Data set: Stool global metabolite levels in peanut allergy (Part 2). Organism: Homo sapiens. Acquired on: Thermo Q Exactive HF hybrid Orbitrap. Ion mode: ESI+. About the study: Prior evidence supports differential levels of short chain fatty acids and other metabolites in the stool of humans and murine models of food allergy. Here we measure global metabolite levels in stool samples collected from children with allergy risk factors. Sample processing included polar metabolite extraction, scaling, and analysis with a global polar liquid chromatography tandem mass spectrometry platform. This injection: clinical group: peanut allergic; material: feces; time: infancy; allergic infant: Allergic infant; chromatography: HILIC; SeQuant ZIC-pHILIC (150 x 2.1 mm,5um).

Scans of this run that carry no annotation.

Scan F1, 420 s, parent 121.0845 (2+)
strong (>30%): 104.0581 121.0846
medium (5-30%): 94.0737
weak (<5%): 78.0427 91.0551 92.0581 93.0705 95.0498 96.0532 103.0550 106.0485

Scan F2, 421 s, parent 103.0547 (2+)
strong (>30%): 103.0548
medium (5-30%): 53.0395 77.0393 95.0498 105.0453
weak (<5%): 51.0239 51.6738 61.6578 68.5453 77.9424 78.3687 81.8396 81.8985 81.9053 82.1199 85.6575 85.6655 86.0971 86.3608 89.6894 106.5766 121.7825

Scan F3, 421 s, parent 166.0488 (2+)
strong (>30%): 120.0812
medium (5-30%): 103.0547
weak (<5%): 93.0705 131.0493

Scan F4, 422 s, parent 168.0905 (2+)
strong (>30%): 120.0811 122.0881
medium (5-30%): 57.0343 58.0378 75.0449 76.0481 103.0549 105.0616 121.0846 168.0908
weak (<5%): 78.9680 79.0550 93.0554 93.0703 94.0588 104.0583 132.0739 133.0553 140.0707 150.0550 151.0656

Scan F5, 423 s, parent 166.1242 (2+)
strong (>30%): 120.0812
medium (5-30%): 103.0547
weak (<5%): 131.0494 149.0599

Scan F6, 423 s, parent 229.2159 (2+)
strong (>30%): 70.0660
medium (5-30%): 58.0660 60.0817 96.0814 142.0864
weak (<5%): 59.0739 68.0503 114.0552 114.0916

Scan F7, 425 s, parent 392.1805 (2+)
strong (>30%): 120.0811 166.0864 227.1028
medium (5-30%): 70.0659 84.0451 103.0547 116.0710
weak (<5%): 93.0707 209.0926 392.1841

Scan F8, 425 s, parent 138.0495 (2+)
strong (>30%): 138.0502
medium (5-30%): 111.0391 120.0396
weak (<5%): 55.0300 56.0332 80.0501 82.0406 83.0379 83.0440 94.0403 95.0377 95.0438 110.0351 111.0320

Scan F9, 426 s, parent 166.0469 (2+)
strong (>30%): 120.0811
medium (5-30%): 103.0547
weak (<5%): 93.0705 131.0493

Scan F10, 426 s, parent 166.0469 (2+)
strong (>30%): 120.0812
medium (5-30%): 103.0547
weak (<5%): 93.0705 131.0494 149.0597

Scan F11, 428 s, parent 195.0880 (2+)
strong (>30%): 195.0881
medium (5-30%): 82.0533 95.0610 110.0718 122.0716 150.0664 167.0929 178.0614
weak (<5%): 68.0504 70.0661 77.9454 78.3871 78.4128 78.4967 81.0456 82.0126 83.0609 85.6944 85.7019 89.7745 93.0453 121.7889 125.0714 138.5685 166.0610 184.4847

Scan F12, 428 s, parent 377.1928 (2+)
strong (>30%): 293.1496 341.1710 359.1815 377.1921
medium (5-30%): 55.0552 70.0660 72.0817 84.0816 116.0710 215.1392 216.1233 323.1601
weak (<5%): 69.0344 81.0344 82.0660 84.0452 85.0296 96.0452 97.0291 112.0400 114.0920 128.0710 150.0917 180.1023 198.1131 199.1206 234.1342 242.1016
